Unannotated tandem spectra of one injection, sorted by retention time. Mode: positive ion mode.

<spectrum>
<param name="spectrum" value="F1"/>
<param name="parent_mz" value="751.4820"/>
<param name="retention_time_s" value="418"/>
<mzs>619.405 751.480</mzs>
<intensities>2 100</intensities>
</spectrum>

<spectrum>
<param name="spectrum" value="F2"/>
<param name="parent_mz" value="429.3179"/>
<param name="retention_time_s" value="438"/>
<mzs>90.976 158.963 311.294 312.300 429.319</mzs>
<intensities>2 2 21 4 100</intensities>
</spectrum>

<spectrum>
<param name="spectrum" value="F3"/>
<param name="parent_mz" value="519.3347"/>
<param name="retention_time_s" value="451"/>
<mzs>80.950 128.953 519.330</mzs>
<intensities>5 8 100</intensities>
</spectrum>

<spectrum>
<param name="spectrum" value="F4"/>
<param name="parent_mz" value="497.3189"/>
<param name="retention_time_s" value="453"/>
<mzs>90.975 158.963 226.948 497.318</mzs>
<intensities>6 9 7 100</intensities>
</spectrum>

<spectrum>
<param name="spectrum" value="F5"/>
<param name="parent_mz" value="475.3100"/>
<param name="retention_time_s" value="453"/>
<mzs>475.243 475.306 475.807</mzs>
<intensities>6 100 54</intensities>
</spectrum>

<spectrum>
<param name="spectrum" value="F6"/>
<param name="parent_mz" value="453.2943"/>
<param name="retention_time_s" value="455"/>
<mzs>453.294 453.794</mzs>
<intensities>100 59</intensities>
</spectrum>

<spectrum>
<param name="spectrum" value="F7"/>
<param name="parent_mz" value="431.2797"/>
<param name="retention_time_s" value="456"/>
<mzs>90.977 158.964 226.958 311.291 431.277</mzs>
<intensities>20 21 12 15 100</intensities>
</spectrum>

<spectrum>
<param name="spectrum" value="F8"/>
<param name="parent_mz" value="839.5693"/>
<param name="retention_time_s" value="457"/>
<mzs>158.959 226.952 362.924 839.570</mzs>
<intensities>1 3 1 100</intensities>
</spectrum>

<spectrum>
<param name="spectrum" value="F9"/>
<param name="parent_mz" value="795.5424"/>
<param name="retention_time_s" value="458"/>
<mzs>158.964 200.948 226.951 795.545</mzs>
<intensities>1 1 1 100</intensities>
</spectrum>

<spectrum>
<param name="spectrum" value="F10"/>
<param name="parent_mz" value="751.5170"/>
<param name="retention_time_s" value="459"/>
<mzs>226.949 751.519</mzs>
<intensities>1 100</intensities>
</spectrum>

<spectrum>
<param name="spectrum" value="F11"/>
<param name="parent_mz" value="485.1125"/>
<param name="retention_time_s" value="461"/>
<mzs>128.957 485.111</mzs>
<intensities>3 100</intensities>
</spectrum>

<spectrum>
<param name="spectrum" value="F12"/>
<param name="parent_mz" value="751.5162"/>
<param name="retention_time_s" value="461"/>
<mzs>90.975 158.961 200.952 216.921 218.924 226.952 342.884 352.902 751.521</mzs>
<intensities>3 3 5 7 5 8 5 3 100</intensities>
</spectrum>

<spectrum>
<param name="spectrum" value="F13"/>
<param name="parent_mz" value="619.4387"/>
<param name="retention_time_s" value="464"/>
<mzs>331.953 393.970 413.976 415.969 455.987 475.992 477.990 540.007 558.018 619.438</mzs>
<intensities>3 4 4 3 3 5 8 26 9 100</intensities>
</spectrum>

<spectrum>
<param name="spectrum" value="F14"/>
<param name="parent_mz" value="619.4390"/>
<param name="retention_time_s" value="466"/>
<mzs>331.952 393.970 413.978 415.972 455.986 475.994 477.987 540.006 558.016 619.439</mzs>
<intensities>5 7 4 5 6 5 13 28 10 100</intensities>
</spectrum>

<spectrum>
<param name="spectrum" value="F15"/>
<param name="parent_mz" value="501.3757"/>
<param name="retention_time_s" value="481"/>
<mzs>90.977 128.950 158.963 226.953 501.378</mzs>
<intensities>7 3 11 9 100</intensities>
</spectrum>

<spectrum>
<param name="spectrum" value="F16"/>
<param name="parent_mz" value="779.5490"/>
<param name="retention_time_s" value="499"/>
<mzs>174.952 200.951 226.952 242.936 301.210 368.886 779.548</mzs>
<intensities>1 4 2 2 2 2 100</intensities>
</spectrum>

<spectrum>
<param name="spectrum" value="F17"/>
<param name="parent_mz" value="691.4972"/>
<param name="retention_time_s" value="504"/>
<mzs>90.977 158.964 200.951 216.923 226.951 352.908 691.495</mzs>
<intensities>3 5 5 11 13 4 100</intensities>
</spectrum>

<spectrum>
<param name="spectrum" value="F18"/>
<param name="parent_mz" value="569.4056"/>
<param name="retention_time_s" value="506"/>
<mzs>90.975 128.953 158.964 226.951 232.922 287.151 569.402</mzs>
<intensities>6 4 5 18 3 4 100</intensities>
</spectrum>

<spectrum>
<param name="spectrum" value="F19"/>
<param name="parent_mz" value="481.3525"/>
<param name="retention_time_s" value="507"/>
<mzs>80.949 158.966 216.923 283.260 481.350</mzs>
<intensities>9 4 6 5 100</intensities>
</spectrum>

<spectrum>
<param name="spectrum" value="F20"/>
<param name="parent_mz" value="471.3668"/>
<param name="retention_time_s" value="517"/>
<mzs>80.947 200.952 226.950 471.366</mzs>
<intensities>6 19 4 100</intensities>
</spectrum>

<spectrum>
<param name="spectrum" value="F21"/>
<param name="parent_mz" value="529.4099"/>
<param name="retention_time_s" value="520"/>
<mzs>128.952 190.923 200.952 529.408</mzs>
<intensities>4 4 14 100</intensities>
</spectrum>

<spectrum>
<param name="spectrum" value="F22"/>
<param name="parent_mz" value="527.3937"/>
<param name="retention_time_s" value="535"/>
<mzs>184.889 200.953 252.874 524.361 527.393</mzs>
<intensities>8 12 4 4 100</intensities>
</spectrum>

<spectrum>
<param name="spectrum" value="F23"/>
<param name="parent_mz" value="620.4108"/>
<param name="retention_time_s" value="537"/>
<mzs>393.972 413.977 415.969 455.988 475.995 477.988 540.006 541.007 558.015 620.412</mzs>
<intensities>17 17 13 21 29 39 100 13 32 13</intensities>
</spectrum>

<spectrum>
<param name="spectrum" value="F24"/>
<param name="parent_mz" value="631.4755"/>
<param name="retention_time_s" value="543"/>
<mzs>90.977 128.951 158.964 184.890 226.879 226.951 232.910 294.864 362.926 631.476</mzs>
<intensities>2 2 4 2 2 7 2 4 2 100</intensities>
</spectrum>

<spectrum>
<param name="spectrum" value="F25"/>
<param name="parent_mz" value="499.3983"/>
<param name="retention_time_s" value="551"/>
<mzs>90.976 158.964 182.895 184.890 185.887 226.951 252.874 499.396</mzs>
<intensities>25 41 3 16 3 15 4 100</intensities>
</spectrum>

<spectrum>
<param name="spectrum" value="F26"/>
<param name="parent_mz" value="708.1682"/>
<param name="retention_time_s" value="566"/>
<mzs>64.978 90.976 158.965 174.952 200.950 216.920 226.953 232.910 336.925 708.168</mzs>
<intensities>12 30 21 20 55 13 53 15 43 100</intensities>
</spectrum>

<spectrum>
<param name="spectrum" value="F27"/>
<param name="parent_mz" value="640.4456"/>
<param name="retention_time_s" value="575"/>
<mzs>90.977 174.951 184.887 200.952 226.953 283.268 311.295 336.928 638.608 640.447</mzs>
<intensities>9 6 7 25 8 19 22 6 7 100</intensities>
</spectrum>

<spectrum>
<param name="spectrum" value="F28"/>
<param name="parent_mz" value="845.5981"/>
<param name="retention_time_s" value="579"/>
<mzs>158.964 200.951 226.951 310.928 336.927 368.888 378.916 404.914 446.904 845.597</mzs>
<intensities>3 5 5 1 2 2 1 1 1 100</intensities>
</spectrum>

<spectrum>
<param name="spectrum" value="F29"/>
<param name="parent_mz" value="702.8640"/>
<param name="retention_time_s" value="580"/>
<mzs>90.975 158.963 200.954 216.922 226.877 226.951 294.868 362.853 362.926 430.828</mzs>
<intensities>15 24 15 5 4 100 8 5 22 4</intensities>
</spectrum>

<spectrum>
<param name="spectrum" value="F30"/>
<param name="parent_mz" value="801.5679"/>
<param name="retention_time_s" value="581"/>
<mzs>90.976 158.962 200.951 226.951 326.899 336.927 362.923 394.787 394.893 801.569</mzs>
<intensities>1 2 3 5 1 1 1 1 1 100</intensities>
</spectrum>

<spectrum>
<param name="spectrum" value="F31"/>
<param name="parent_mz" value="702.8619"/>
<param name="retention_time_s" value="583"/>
<mzs>90.977 158.964 200.951 216.921 226.951 227.959 294.863 294.937 362.929 430.913</mzs>
<intensities>6 19 17 7 100 6 7 9 14 6</intensities>
</spectrum>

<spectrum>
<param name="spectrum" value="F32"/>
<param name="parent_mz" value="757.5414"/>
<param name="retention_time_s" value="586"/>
<mzs>90.976 158.963 200.953 216.922 218.918 226.951 352.896 362.932 420.884 757.544</mzs>
<intensities>6 7 23 40 14 100 25 14 11 69</intensities>
</spectrum>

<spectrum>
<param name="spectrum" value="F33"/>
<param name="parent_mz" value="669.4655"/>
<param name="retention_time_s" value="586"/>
<mzs>90.976 158.963 200.952 216.921 226.951 311.294 326.899 336.932 667.403 669.463</mzs>
<intensities>14 29 56 7 57 12 8 12 11 100</intensities>
</spectrum>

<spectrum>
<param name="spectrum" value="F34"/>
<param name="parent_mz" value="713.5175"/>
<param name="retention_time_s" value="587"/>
<mzs>158.967 174.953 200.951 216.920 226.947 310.930 370.881 378.918 710.161 713.518</mzs>
<intensities>1 1 3 2 2 1 1 1 1 100</intensities>
</spectrum>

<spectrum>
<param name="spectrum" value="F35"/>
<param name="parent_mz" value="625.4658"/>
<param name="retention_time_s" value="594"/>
<mzs>158.962 216.922 226.951 415.975 477.988 540.006 558.016 622.028 623.031 625.466</mzs>
<intensities>4 9 11 4 4 14 5 100 25 72</intensities>
</spectrum>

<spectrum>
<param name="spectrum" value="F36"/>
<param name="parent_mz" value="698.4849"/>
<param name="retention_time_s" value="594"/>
<mzs>90.977 158.964 200.952 216.921 218.918 226.950 362.930 430.920 695.450 698.488</mzs>
<intensities>10 28 16 9 10 100 19 5 5 75</intensities>
</spectrum>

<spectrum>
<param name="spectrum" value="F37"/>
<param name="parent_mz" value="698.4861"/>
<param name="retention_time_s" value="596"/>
<mzs>90.976 158.964 200.951 216.919 218.920 226.951 326.901 362.921 394.890 698.485</mzs>
<intensities>6 30 20 4 7 100 4 8 5 65</intensities>
</spectrum>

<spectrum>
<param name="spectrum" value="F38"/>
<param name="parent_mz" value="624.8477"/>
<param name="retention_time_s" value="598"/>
<mzs>158.964 216.922 226.951 413.974 477.991 540.006 558.017 622.029 623.032</mzs>
<intensities>4 6 9 3 4 13 6 100 18</intensities>
</spectrum>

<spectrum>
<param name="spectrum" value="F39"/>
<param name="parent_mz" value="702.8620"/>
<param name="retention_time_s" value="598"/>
<mzs>90.976 158.964 200.953 226.951 294.863 294.939 362.927 430.915 699.487 699.982</mzs>
<intensities>7 27 11 100 4 6 15 5 8 6</intensities>
</spectrum>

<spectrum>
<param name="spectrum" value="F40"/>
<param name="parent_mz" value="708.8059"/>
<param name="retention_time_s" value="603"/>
<mzs>158.963 174.954 200.952 216.923 226.950 232.914 242.942 243.941 336.928 707.175</mzs>
<intensities>9 10 100 12 33 12 8 8 15 17</intensities>
</spectrum>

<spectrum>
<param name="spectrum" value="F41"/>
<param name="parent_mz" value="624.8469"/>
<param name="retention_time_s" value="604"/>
<mzs>158.963 216.923 226.951 477.990 540.007 558.015 622.029 623.033</mzs>
<intensities>5 5 10 4 12 3 100 17</intensities>
</spectrum>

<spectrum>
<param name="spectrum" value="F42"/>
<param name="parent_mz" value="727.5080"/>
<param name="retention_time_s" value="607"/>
<mzs>90.976 158.964 200.954 216.921 218.919 226.950 320.861 685.432 686.445 727.506</mzs>
<intensities>13 22 13 31 12 55 12 20 12 100</intensities>
</spectrum>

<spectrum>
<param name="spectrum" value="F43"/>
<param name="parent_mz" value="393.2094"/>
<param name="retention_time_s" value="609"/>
<mzs>90.976 158.963 184.892 391.194 393.209</mzs>
<intensities>12 11 4 7 100</intensities>
</spectrum>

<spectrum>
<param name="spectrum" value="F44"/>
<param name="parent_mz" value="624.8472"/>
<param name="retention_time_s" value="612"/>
<mzs>158.962 216.922 218.918 226.951 477.986 540.007 558.018 622.028 623.031</mzs>
<intensities>4 9 3 13 4 9 3 100 15</intensities>
</spectrum>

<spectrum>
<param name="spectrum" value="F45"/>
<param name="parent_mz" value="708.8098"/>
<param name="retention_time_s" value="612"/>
<mzs>90.976 158.963 174.952 200.951 216.921 226.952 310.925 336.931 404.910 707.170</mzs>
<intensities>16 10 9 100 13 32 15 11 6 10</intensities>
</spectrum>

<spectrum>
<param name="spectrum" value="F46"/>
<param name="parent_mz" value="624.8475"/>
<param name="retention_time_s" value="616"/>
<mzs>158.963 216.922 218.919 226.951 540.006 558.025 622.030 623.032</mzs>
<intensities>7 10 3 16 11 3 100 20</intensities>
</spectrum>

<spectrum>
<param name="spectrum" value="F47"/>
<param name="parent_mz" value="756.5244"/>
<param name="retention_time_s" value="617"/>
<mzs>90.975 158.963 200.951 216.922 218.921 226.951 352.897 362.925 420.883 756.530</mzs>
<intensities>10 24 14 62 14 100 27 12 17 65</intensities>
</spectrum>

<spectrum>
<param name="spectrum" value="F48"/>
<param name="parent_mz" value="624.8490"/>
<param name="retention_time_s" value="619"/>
<mzs>90.977 158.963 216.922 218.918 226.951 477.991 540.006 558.013 622.029 623.030</mzs>
<intensities>4 8 13 4 20 6 14 5 100 18</intensities>
</spectrum>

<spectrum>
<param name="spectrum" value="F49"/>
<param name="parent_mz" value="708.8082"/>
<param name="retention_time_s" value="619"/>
<mzs>90.978 158.964 174.952 200.951 216.922 226.950 242.847 310.929 336.928 707.166</mzs>
<intensities>9 14 17 100 31 41 8 13 21 14</intensities>
</spectrum>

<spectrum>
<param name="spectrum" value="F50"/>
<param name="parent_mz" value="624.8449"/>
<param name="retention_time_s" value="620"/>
<mzs>158.963 216.923 218.920 226.951 393.971 477.987 540.007 558.018 622.028 623.031</mzs>
<intensities>9 12 5 21 5 5 14 5 100 17</intensities>
</spectrum>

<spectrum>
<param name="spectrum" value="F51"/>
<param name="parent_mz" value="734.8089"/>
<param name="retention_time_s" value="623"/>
<mzs>90.977 158.964 200.952 216.921 218.921 226.951 258.910 294.939 336.932 362.921</mzs>
<intensities>15 25 32 18 9 100 9 14 8 10</intensities>
</spectrum>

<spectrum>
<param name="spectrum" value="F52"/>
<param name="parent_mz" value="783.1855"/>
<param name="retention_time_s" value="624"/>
<mzs>90.977 158.964 200.951 216.922 226.952 242.945 310.926 378.917 781.187 783.185</mzs>
<intensities>6 12 13 14 22 5 5 9 7 100</intensities>
</spectrum>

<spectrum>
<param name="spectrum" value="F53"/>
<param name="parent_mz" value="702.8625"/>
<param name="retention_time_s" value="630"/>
<mzs>90.976 158.963 216.924 226.951 227.955 294.937 362.926 430.910</mzs>
<intensities>12 28 4 100 7 4 17 4</intensities>
</spectrum>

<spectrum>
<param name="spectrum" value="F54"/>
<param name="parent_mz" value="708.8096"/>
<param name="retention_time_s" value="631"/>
<mzs>90.978 158.963 200.951 216.923 218.919 226.951 310.832 336.927 705.482 707.172</mzs>
<intensities>7 41 100 31 7 39 10 26 7 10</intensities>
</spectrum>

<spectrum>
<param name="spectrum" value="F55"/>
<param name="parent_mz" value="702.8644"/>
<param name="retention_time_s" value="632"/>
<mzs>90.976 158.964 200.952 216.922 226.951 227.953 294.938 362.927 430.915 569.383</mzs>
<intensities>6 20 9 5 100 4 4 11 6 5</intensities>
</spectrum>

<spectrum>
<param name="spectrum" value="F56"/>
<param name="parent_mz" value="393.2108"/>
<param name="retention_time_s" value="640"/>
<mzs>90.976 158.963 226.950 393.209</mzs>
<intensities>14 10 4 100</intensities>
</spectrum>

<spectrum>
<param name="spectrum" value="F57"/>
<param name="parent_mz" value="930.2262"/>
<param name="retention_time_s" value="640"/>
<mzs>158.964 200.953 216.923 218.918 226.951 294.937 352.897 362.926 420.887 930.227</mzs>
<intensities>15 9 16 6 49 5 10 8 11 100</intensities>
</spectrum>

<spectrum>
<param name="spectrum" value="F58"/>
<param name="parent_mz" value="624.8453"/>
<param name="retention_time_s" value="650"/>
<mzs>90.976 158.964 216.922 218.918 226.951 352.895 477.994 540.007 622.029 623.033</mzs>
<intensities>6 13 19 7 29 4 6 13 100 16</intensities>
</spectrum>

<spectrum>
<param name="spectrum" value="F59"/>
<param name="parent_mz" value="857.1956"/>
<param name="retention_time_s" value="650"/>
<mzs>158.963 200.952 216.922 226.951 352.896 362.926 378.914 420.879 446.900 857.203</mzs>
<intensities>40 23 33 93 26 15 26 11 12 100</intensities>
</spectrum>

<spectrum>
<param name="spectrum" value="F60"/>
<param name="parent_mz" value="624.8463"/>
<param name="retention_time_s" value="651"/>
<mzs>90.976 158.964 216.922 218.917 226.951 477.987 540.009 558.013 622.029 623.036</mzs>
<intensities>7 14 24 8 38 5 11 5 100 20</intensities>
</spectrum>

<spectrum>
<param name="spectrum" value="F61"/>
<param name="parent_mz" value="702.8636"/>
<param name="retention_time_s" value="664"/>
<mzs>90.976 158.964 200.953 216.921 226.951 227.957 294.941 362.927 430.912</mzs>
<intensities>7 31 3 3 100 3 8 13 6</intensities>
</spectrum>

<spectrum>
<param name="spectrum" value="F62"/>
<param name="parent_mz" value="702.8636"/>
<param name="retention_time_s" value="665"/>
<mzs>90.976 158.963 200.952 226.951 227.956 294.939 362.926 430.917</mzs>
<intensities>5 23 5 100 5 6 16 5</intensities>
</spectrum>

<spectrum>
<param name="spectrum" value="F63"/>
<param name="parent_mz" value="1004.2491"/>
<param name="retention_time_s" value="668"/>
<mzs>158.965 200.950 216.922 226.952 336.926 362.926 394.884 430.915 462.872 1004.247</mzs>
<intensities>24 15 12 99 22 33 12 21 10 100</intensities>
</spectrum>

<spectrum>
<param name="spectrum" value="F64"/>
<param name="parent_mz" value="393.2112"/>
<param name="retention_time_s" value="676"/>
<mzs>90.975 149.021 158.963 226.953 391.193 393.208</mzs>
<intensities>10 4 6 4 12 100</intensities>
</spectrum>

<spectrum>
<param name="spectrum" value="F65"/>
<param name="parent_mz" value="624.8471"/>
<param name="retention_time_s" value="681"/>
<mzs>90.976 158.963 216.923 218.920 226.951 475.996 477.986 540.009 622.029 623.033</mzs>
<intensities>7 21 26 6 37 5 4 12 100 17</intensities>
</spectrum>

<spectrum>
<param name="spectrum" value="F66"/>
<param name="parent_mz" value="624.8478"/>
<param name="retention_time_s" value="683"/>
<mzs>90.975 158.964 200.952 216.922 218.919 226.951 352.896 540.006 622.029 623.033</mzs>
<intensities>7 16 4 24 9 39 6 12 100 14</intensities>
</spectrum>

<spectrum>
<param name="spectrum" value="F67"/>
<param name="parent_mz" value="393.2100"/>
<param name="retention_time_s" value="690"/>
<mzs>90.977 391.194 393.211</mzs>
<intensities>12 7 100</intensities>
</spectrum>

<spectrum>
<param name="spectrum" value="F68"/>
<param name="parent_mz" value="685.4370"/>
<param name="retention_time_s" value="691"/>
<mzs>90.976 158.962 200.954 206.894 216.922 218.918 226.951 227.950 344.863 685.437</mzs>
<intensities>8 10 8 3 27 6 28 3 3 100</intensities>
</spectrum>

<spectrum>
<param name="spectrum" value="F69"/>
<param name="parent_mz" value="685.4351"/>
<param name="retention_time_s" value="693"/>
<mzs>80.947 90.977 158.963 200.951 208.891 216.922 218.913 226.951 352.897 685.435</mzs>
<intensities>3 8 20 7 3 28 4 36 3 100</intensities>
</spectrum>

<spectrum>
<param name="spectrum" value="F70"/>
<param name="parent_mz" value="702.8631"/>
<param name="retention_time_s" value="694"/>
<mzs>90.977 158.964 226.951 227.955 294.937 362.927 430.912</mzs>
<intensities>6 24 100 4 7 17 6</intensities>
</spectrum>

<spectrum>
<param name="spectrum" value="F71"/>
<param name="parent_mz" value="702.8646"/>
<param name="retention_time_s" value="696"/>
<mzs>90.976 158.964 226.951 227.955 294.938 362.925 430.914</mzs>
<intensities>5 30 100 4 5 13 5</intensities>
</spectrum>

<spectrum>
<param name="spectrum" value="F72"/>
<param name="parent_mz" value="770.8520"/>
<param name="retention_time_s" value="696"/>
<mzs>158.964 226.951 227.955 294.939 362.926 430.913</mzs>
<intensities>21 100 5 10 24 12</intensities>
</spectrum>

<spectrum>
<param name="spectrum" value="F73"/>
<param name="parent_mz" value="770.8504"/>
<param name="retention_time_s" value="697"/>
<mzs>90.976 158.963 226.951 227.953 294.939 362.926 430.914</mzs>
<intensities>6 20 100 3 7 21 13</intensities>
</spectrum>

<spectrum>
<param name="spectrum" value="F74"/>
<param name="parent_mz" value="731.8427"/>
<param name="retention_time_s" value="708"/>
<mzs>90.976 158.962 200.952 216.922 226.951 294.935 354.891 362.925 430.917 687.441</mzs>
<intensities>11 22 9 7 100 5 5 16 9 6</intensities>
</spectrum>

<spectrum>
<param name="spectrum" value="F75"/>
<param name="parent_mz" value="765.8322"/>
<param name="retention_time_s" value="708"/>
<mzs>90.976 158.964 200.951 218.920 226.951 294.939 362.927 422.885 430.912</mzs>
<intensities>8 22 4 9 100 8 17 5 8</intensities>
</spectrum>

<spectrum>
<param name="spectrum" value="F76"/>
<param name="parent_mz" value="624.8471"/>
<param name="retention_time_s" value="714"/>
<mzs>90.976 158.965 200.953 216.922 218.918 226.951 540.008 558.019 622.029 623.033</mzs>
<intensities>7 13 6 26 7 40 12 4 100 19</intensities>
</spectrum>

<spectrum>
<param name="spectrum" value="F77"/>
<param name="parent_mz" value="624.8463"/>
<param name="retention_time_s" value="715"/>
<mzs>90.975 158.963 200.951 216.923 218.920 226.951 540.005 558.012 622.030 623.031</mzs>
<intensities>6 15 7 22 8 34 12 4 100 19</intensities>
</spectrum>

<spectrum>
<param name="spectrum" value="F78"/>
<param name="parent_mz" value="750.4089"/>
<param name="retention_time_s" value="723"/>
<mzs>216.923 226.951 709.381 710.385 711.380 712.385</mzs>
<intensities>6 8 100 54 58 17</intensities>
</spectrum>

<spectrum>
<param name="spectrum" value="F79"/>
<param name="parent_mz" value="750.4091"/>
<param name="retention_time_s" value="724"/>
<mzs>216.923 226.952 709.382 710.384 711.379 712.383 713.389</mzs>
<intensities>5 8 100 46 57 18 4</intensities>
</spectrum>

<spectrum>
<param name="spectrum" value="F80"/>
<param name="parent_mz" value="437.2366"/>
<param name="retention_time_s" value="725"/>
<mzs>90.977 107.968 184.890 252.879 371.158 435.216 437.235</mzs>
<intensities>4 4 7 3 5 3 100</intensities>
</spectrum>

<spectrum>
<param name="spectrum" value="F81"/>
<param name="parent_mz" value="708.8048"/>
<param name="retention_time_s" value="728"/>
<mzs>158.962 174.955 200.952 216.922 226.951 232.908 300.902 302.890 310.925 336.928</mzs>
<intensities>13 9 100 13 33 11 9 8 8 32</intensities>
</spectrum>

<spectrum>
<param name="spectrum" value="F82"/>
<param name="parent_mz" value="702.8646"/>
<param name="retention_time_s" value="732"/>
<mzs>90.976 158.964 226.951 227.954 294.938 362.927 430.915</mzs>
<intensities>7 23 100 3 4 15 5</intensities>
</spectrum>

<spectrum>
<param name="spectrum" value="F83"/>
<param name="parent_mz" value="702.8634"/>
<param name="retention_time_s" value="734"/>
<mzs>90.977 158.963 200.951 226.952 227.956 294.885 294.935 362.926 430.917</mzs>
<intensities>5 25 6 100 4 4 4 13 5</intensities>
</spectrum>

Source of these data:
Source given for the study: Marine Sediment
Instrument: impact
Sample: extract: 50% methanol; method: C18 RP-UHPLC, positive mode, Bruker maXis Impact; material: marine reef sediment
Project: SEED Sediment Samples Dec 2018
Tags: Marine Sediment, Reef, Soil
